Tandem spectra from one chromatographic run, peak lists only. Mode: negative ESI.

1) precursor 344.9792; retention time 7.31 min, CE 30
- main peaks, 25-100%: 222.6678 280.9833
- other peaks, 0-25%: 50.0151 54.5517 61.5876 74.2805 106.7556 124.5215 140.4775 140.6082 190.4049 222.6833 252.8695

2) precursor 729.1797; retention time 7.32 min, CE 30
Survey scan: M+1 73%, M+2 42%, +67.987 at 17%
- main peaks, 25-100%: 91.0208 165.0402
- other peaks, 0-25%: 121.1451 131.1638 147.0746 149.0086 149.8646 209.1054 218.2171 228.9747 556.8615 630.1885 657.0710

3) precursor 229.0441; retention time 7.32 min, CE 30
- main peaks, 25-100%: 68.9945 112.9845 196.9156
- other peaks, 0-25%: 102.9280

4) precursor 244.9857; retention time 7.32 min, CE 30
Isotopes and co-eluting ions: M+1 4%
- main peaks, 25-100%: 118.9231 180.9888
- other peaks, 0-25%: 222.0209

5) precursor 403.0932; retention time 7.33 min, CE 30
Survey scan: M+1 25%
- main peaks, 25-100%: 100.9325 115.9197 158.9746 222.0133
- other peaks, 0-25%: 51.9195 65.0678 89.9869 96.9549 140.0910 167.8798 179.1387 222.0270

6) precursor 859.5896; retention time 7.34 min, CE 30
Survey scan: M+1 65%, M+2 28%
- main peaks, 25-100%: 100.9325 115.9196 158.9748
- other peaks, 0-25%: 64.0684 102.1022 104.9703 160.8920 233.2085 389.8219 400.3938 402.4642 404.7737 542.1973 682.1456

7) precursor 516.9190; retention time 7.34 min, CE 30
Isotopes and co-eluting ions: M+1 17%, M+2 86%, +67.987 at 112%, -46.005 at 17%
- main peaks, 25-100%: 221.1505 221.1660
- other peaks, 0-25%: 69.9220 102.1052 158.9357 212.8578 225.1277 402.4849

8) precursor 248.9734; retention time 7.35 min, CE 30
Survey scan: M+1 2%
- main peaks, 25-100%: 248.9734
- other peaks, 0-25%: 248.9046 248.9434 248.9496 249.0045

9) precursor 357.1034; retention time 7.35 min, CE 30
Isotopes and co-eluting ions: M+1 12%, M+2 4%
- main peaks, 25-100%: 68.9945 112.9845
- other peaks, 0-25%: 121.0285 223.1335

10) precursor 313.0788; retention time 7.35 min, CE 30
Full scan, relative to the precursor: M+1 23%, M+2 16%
- main peaks, 25-100%: 91.0210 144.9638
- other peaks, 0-25%: 74.9896 93.0002 112.9845 223.1219 223.1347

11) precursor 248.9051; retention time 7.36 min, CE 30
- main peaks, 25-100%: 248.9735
- other peaks, 0-25%: 248.8983 248.9434 249.0044

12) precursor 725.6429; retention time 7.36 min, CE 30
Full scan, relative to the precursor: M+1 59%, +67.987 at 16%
- main peaks, 25-100%: 66.0720 74.9447 75.8804 81.9422 86.0666 176.8716 185.2181 250.8461 384.0124 384.9587 413.6727

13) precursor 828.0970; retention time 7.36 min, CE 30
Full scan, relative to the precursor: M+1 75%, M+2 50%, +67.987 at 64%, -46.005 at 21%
- main peaks, 25-100%: 65.9575 85.9851 98.8858 99.9248 214.1689 242.8584 247.9634 272.1508 294.9944 326.9010 427.1941 563.5165 730.3370 774.4273

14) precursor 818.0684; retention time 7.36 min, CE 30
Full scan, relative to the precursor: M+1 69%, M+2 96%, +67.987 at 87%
- main peaks, 25-100%: 92.0654 98.8723 111.9166 116.9282 306.9340 354.3111 525.8101 563.7399 643.5179

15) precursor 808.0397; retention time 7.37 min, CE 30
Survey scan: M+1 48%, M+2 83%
- main peaks, 25-100%: 94.8780 161.8291 203.9624 308.1756 333.8837 518.7998 617.2845

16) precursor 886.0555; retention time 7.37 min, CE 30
- main peaks, 25-100%: 71.9865 80.8874 112.9845 209.1683 525.8080 711.9841 755.8006

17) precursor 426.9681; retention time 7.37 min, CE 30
- main peaks, 25-100%: 80.9641 221.7881 406.9623 426.9682
- other peaks, 0-25%: 57.0285 112.9842 118.0097 145.9453 218.2758 221.8015 243.1979 303.7674

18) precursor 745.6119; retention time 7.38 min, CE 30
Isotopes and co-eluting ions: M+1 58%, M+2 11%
- main peaks, 25-100%: 221.2415
- other peaks, 0-25%: 71.8806 159.9864 196.8771 231.2041 316.9366 331.2921 505.7733 665.8428 699.6027

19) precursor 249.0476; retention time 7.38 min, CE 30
- main peaks, 25-100%: 248.9734
- other peaks, 0-25%: 248.9009 248.9433 248.9496 249.0043

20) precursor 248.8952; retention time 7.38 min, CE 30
- main peaks, 25-100%: 248.9734
- other peaks, 0-25%: 248.9010 248.9433 249.0043

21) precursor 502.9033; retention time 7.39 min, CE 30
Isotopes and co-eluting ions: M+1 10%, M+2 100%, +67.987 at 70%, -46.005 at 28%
- main peaks, 25-100%: 221.2442
- other peaks, 0-25%: 61.9479 69.8780 69.9671 75.9094 95.9829 102.1075 135.1276 164.8118 188.9207 261.1314 278.9823

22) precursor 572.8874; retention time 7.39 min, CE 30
- main peaks, 25-100%: 68.9945 112.9844 220.8885 220.9050
- other peaks, 0-25%: 86.0387 91.0738 140.9251 195.9903 220.8761 265.7163 268.0598 413.0929 440.9615 530.4598

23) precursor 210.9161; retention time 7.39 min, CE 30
- main peaks, 25-100%: 116.9287 210.9161
- other peaks, 0-25%: 112.9846 178.8573

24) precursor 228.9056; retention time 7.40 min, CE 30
- main peaks, 25-100%: 68.9945 112.9845 196.9155
- other peaks, 0-25%: 228.9057

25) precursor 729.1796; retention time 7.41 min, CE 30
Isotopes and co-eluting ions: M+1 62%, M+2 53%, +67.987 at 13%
- main peaks, 25-100%: 91.0209 165.0402 223.0279
- other peaks, 0-25%: 64.0614 73.0576 74.9895 90.8900 149.0087 228.0760 239.0602 412.8373

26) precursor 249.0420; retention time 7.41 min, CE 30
- main peaks, 25-100%: 248.9734
- other peaks, 0-25%: 248.9431 248.9493 249.0043 249.0435

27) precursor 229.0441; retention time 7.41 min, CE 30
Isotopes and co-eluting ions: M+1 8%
- main peaks, 25-100%: 68.9945 112.9845 196.9155

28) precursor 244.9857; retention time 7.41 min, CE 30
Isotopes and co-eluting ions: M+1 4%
- main peaks, 25-100%: 118.9231 180.9888
- other peaks, 0-25%: 222.0255

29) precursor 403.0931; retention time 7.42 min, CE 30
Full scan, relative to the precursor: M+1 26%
- main peaks, 25-100%: 100.9325 115.9197 158.9747 222.0225
- other peaks, 0-25%: 57.0147 111.1065 127.9840 162.7963 222.0075

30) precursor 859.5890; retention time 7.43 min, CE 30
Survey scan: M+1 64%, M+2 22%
- main peaks, 25-100%: 100.9324 115.9196 158.9746
- other peaks, 0-25%: 75.9839 102.1138 118.0199 139.9370 161.9227 166.8882 191.8305 574.5202 602.7269 726.2621 756.3343

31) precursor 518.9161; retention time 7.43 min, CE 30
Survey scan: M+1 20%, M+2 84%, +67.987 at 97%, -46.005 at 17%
- main peaks, 25-100%: 50.9485 71.9537 75.1046 78.0217 98.0604 129.1264 212.8290 300.2330 316.2149 459.8369

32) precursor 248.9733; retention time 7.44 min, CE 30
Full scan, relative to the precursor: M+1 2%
- main peaks, 25-100%: 248.9734
- other peaks, 0-25%: 248.9431 249.0043

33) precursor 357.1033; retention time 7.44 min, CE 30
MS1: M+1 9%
- main peaks, 25-100%: 112.9845
- other peaks, 0-25%: 68.9945

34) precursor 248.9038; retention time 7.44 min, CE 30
- main peaks, 25-100%: 248.9734
- other peaks, 0-25%: 248.9008 248.9429 249.0040

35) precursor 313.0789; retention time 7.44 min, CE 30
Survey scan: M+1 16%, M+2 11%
- main peaks, 25-100%: 91.0209 144.9638
- other peaks, 0-25%: 56.0740 68.9943 69.0326 69.0486 74.9895 94.0152 106.1030 112.9845 130.1032 145.0997 149.9759 278.7592

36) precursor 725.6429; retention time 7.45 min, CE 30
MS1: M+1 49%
- main peaks, 25-100%: 79.0343 134.8378 165.0872 176.9671 424.6526 496.9526 539.9743 585.3218

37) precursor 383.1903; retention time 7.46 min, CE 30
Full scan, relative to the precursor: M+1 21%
- main peaks, 25-100%: 99.9248 112.9847 116.9275 222.2146 383.1901
- other peaks, 0-25%: 64.0582 89.1237 91.0829 100.9326 115.9198 128.1577 222.2296 354.3088 371.1923

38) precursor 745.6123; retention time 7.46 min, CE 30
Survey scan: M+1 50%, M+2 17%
- main peaks, 25-100%: 54.0709 78.9700 270.1831 335.8821 481.1887 484.2989 491.8177 703.0342

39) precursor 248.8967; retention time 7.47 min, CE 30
- main peaks, 25-100%: 248.9734
- other peaks, 0-25%: 248.9434 249.0043

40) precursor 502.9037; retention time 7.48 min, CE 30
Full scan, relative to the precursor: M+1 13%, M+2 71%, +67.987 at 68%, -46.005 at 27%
- main peaks, 25-100%: 221.2398
- other peaks, 0-25%: 79.0737 102.1073 138.0792 243.8121 259.8625 297.2429 368.7442 430.2047

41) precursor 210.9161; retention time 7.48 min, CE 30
- main peaks, 25-100%: 116.9287 210.9162
- other peaks, 0-25%: 112.9843

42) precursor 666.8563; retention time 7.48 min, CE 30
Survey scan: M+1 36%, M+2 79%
- main peaks, 25-100%: 100.9325 115.9195 158.9749
- other peaks, 0-25%: 52.0014 89.8648 102.1066 109.8891 112.9846 319.0784

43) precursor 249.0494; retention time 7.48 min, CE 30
- main peaks, 25-100%: 248.9735
- other peaks, 0-25%: 248.9435 249.0044 249.0459

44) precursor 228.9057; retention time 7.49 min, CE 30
- main peaks, 25-100%: 68.9945 112.9845 196.9155 228.9056
- other peaks, 0-25%: 102.9282

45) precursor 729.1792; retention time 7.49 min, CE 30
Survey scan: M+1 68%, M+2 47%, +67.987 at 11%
- main peaks, 25-100%: 62.0222 91.0210 97.0192 123.9849 165.0401 447.4389 524.5919 586.1519 613.4985 666.6613

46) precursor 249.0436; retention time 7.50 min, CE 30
- main peaks, 25-100%: 248.9735
- other peaks, 0-25%: 248.9497 249.0040 249.0455

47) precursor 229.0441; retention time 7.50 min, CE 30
- main peaks, 25-100%: 68.9945 112.9845 196.9156
- other peaks, 0-25%: 102.9280

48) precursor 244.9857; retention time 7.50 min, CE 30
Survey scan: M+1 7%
- main peaks, 25-100%: 118.9231 180.9888

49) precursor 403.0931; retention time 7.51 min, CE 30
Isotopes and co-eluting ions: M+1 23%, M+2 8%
- main peaks, 25-100%: 100.9325 115.9197 158.9748
- other peaks, 0-25%: 62.9817 90.8986 94.0642 112.0291 222.0059 222.0220 225.1493 230.0686 288.7730 310.8726 332.7274

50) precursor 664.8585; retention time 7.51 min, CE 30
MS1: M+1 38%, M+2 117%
- main peaks, 25-100%: 100.9325 115.9197 158.9747 498.0838 516.6529
- other peaks, 0-25%: 59.0840 133.0794 211.0331 224.1368 466.3506

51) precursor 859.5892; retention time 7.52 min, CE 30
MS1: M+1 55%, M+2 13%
- main peaks, 25-100%: 100.9324 115.9197 158.9748
- other peaks, 0-25%: 119.1534 435.1288 448.0050 449.0070 459.2610 585.9331 646.9899 706.3289 818.6790

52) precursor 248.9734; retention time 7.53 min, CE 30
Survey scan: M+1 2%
- main peaks, 25-100%: 248.9735
- other peaks, 0-25%: 248.9008 249.0044

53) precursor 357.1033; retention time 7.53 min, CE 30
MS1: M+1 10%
- main peaks, 25-100%: 112.9846
- other peaks, 0-25%: 68.9945

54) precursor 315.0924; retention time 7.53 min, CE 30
- main peaks, 25-100%: 68.9945 112.9845
- other peaks, 0-25%: 93.0222 136.0674 223.0863 223.1012

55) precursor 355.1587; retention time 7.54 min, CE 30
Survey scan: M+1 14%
- main peaks, 25-100%: 99.9248 116.9274 355.1590
- other peaks, 0-25%: 66.9754 80.8693 100.9326 112.9845 115.9196 157.8295 270.8752 311.1684 330.1273 331.3966 343.1580

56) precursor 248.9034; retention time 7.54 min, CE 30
- main peaks, 25-100%: 248.9735
- other peaks, 0-25%: 248.9426 248.9494 248.9974 249.0036 249.0436

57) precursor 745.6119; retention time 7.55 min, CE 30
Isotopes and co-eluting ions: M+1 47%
- main peaks, 25-100%: 82.9313 222.2296
- other peaks, 0-25%: 54.0007 65.9562 66.0212 89.9489 147.9015 189.1751 197.8965 273.1692 473.6510 503.8020 612.6755 632.1539

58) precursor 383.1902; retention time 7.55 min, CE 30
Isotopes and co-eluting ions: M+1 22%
- main peaks, 25-100%: 99.9247 116.9274 383.1898
- other peaks, 0-25%: 102.0365 108.1373 112.9844 115.9195 154.1309 174.9910 207.1088 211.1434 301.9498 365.9235

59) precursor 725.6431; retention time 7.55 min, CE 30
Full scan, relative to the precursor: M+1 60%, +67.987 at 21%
- main peaks, 25-100%: 158.9754 229.1607 232.7428 280.9923 288.8573 534.3433

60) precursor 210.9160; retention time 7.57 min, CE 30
- main peaks, 25-100%: 116.9286 210.9162
- other peaks, 0-25%: 112.9845 115.9198

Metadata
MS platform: Thermo Q Exactive HF-X Orbitrap
Method: reversed phase C30, polarity switching
Run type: pooled QC
Run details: sec fraction: QC Pool; material: Blood (plasma); sample source: Plasma VLDL Fraction; chromatography: Reversed phase; Thermo Accucore C30 (150 x 2.1 mm, 2.6 µm)
Project: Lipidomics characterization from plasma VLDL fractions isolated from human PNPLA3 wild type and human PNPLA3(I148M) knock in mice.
